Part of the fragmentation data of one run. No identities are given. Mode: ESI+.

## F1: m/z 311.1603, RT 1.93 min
mz 108.0807 | int 7.3; mz 110.0602 | int 4.6; mz 124.0758 | int 15.7; mz 136.0757 | int 100.0; mz 153.1023 | int 65.4;
mz 176.1070 | int 4.1; mz 204.1018 | int 5.5; mz 204.1387 | int 6.2; mz 230.1173 | int 4.6; mz 232.1338 | int 8.4;
mz 247.1443 | int 5.0; mz 248.0914 | int 4.5; mz 248.1285 | int 5.0; mz 250.1439 | int 5.5; mz 264.1237 | int 8.8;
mz 265.1191 | int 7.6; mz 275.1020 | int 5.1; mz 279.0979 | int 4.7; mz 293.1131 | int 20.8; mz 293.1535 | int 8.3;
mz 294.0981 | int 8.9; mz 311.1626 | int 76.5

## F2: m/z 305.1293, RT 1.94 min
mz 79.0543 | int 3.4; mz 126.0550 | int 7.7; mz 140.0752 | int 100.0; mz 141.0786 | int 86.7; mz 305.1276 | int 26.2

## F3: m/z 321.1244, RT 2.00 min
mz 150.9528 | int 5.3; mz 156.0701 | int 100.0; mz 157.0736 | int 95.4

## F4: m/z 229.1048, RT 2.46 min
mz 84.0446 | int 4.3; mz 86.0965 | int 7.7; mz 93.0701 | int 4.4; mz 95.0490 | int 5.8; mz 95.0855 | int 5.5;
mz 109.0648 | int 5.2; mz 116.0704 | int 8.7; mz 119.0858 | int 8.5; mz 123.0438 | int 4.8; mz 123.0804 | int 7.3;
mz 127.0865 | int 11.1; mz 137.0602 | int 4.2; mz 151.0755 | int 6.5; mz 165.0549 | int 4.3; mz 165.0913 | int 6.8;
mz 169.0498 | int 4.9; mz 169.0853 | int 4.0; mz 184.0969 | int 5.6; mz 193.0859 | int 8.9; mz 201.1230 | int 6.8;
mz 212.0920 | int 7.1; mz 229.1055 | int 100.0

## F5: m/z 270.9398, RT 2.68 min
mz 88.0759 | int 3.7; mz 111.0012 | int 14.4; mz 123.0802 | int 3.0; mz 125.0168 | int 21.9; mz 126.0246 | int 75.7;
mz 137.0596 | int 3.5; mz 144.0354 | int 4.5; mz 151.0756 | int 4.0; mz 163.0755 | int 3.2; mz 165.0914 | int 3.1;
mz 167.9303 | int 3.1; mz 207.0640 | int 3.6; mz 208.0969 | int 3.4; mz 208.9573 | int 9.3; mz 225.0754 | int 3.1;
mz 226.1076 | int 3.9; mz 252.9292 | int 100.0; mz 253.1216 | int 5.9; mz 254.1023 | int 5.1; mz 255.9162 | int 36.7;
mz 270.9400 | int 56.9

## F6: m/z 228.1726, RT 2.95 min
mz 83.0856 | int 4.3; mz 84.0889 | int 3.9; mz 100.1120 | int 100.0; mz 101.1153 | int 91.0; mz 210.1681 | int 56.2

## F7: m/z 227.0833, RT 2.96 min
mz 83.0856 | int 4.1; mz 100.1120 | int 100.0; mz 209.1648 | int 30.0

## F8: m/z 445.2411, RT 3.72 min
mz 107.0854 | int 4.2; mz 119.0858 | int 4.7; mz 121.0644 | int 4.1; mz 131.0157 | int 4.2; mz 165.0542 | int 5.6;
mz 181.0484 | int 4.1; mz 189.0903 | int 4.1; mz 191.0708 | int 4.3; mz 199.0753 | int 4.2; mz 233.0806 | int 4.1;
mz 247.0958 | int 4.3; mz 345.0945 | int 4.8; mz 346.1003 | int 5.4; mz 349.0905 | int 5.3; mz 363.1095 | int 4.6;
mz 364.1068 | int 5.1; mz 382.1567 | int 7.7; mz 392.1427 | int 8.2; mz 401.1353 | int 4.2; mz 410.1544 | int 6.2;
mz 428.1378 | int 4.3; mz 445.2446 | int 100.0

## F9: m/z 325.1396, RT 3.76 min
mz 81.0336 | int 16.6; mz 159.0806 | int 10.4; mz 173.0962 | int 10.2; mz 177.0908 | int 9.7; mz 191.0818 | int 100.0;
mz 201.0914 | int 9.9; mz 205.0845 | int 11.8; mz 215.1059 | int 11.9; mz 247.1081 | int 10.5; mz 261.1137 | int 18.2;
mz 262.1078 | int 12.0; mz 265.1165 | int 10.5; mz 275.1024 | int 34.3; mz 279.1323 | int 11.9; mz 289.1125 | int 12.2;
mz 290.1027 | int 16.0; mz 293.1135 | int 34.2; mz 293.1497 | int 14.2; mz 307.1281 | int 84.8; mz 307.1652 | int 17.9;
mz 308.1135 | int 23.3; mz 325.1354 | int 88.7

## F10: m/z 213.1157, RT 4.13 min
mz 94.0651 | int 84.8; mz 95.0684 | int 66.7; mz 119.0603 | int 95.5; mz 120.0638 | int 100.0; mz 196.0950 | int 82.9

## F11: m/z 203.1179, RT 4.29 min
mz 85.0834 | int 2.9; mz 114.0817 | int 1.5; mz 142.0766 | int 46.8; mz 143.0798 | int 21.0; mz 146.0839 | int 3.6;
mz 175.1233 | int 4.3; mz 188.0943 | int 3.5; mz 203.1180 | int 100.0

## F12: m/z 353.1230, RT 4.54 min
mz 157.1016 | int 14.2; mz 173.0958 | int 11.0; mz 201.0910 | int 16.5; mz 215.1068 | int 11.6; mz 229.0862 | int 14.9;
mz 229.1217 | int 13.3; mz 243.1013 | int 11.9; mz 243.1375 | int 13.8; mz 247.0943 | int 12.1; mz 257.1166 | int 11.0;
mz 261.1113 | int 12.2; mz 271.1332 | int 13.4; mz 289.1138 | int 15.7; mz 289.1416 | int 17.9; mz 304.1396 | int 16.1;
mz 307.1185 | int 14.0; mz 317.1388 | int 15.3; mz 321.1446 | int 19.0; mz 335.1133 | int 28.1; mz 335.1512 | int 20.9;
mz 336.1442 | int 13.6; mz 353.1209 | int 100.0

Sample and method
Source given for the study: environmental samples
Instrument: Q Exactive
Extract: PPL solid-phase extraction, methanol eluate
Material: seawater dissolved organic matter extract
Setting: dark incubation experiment
Data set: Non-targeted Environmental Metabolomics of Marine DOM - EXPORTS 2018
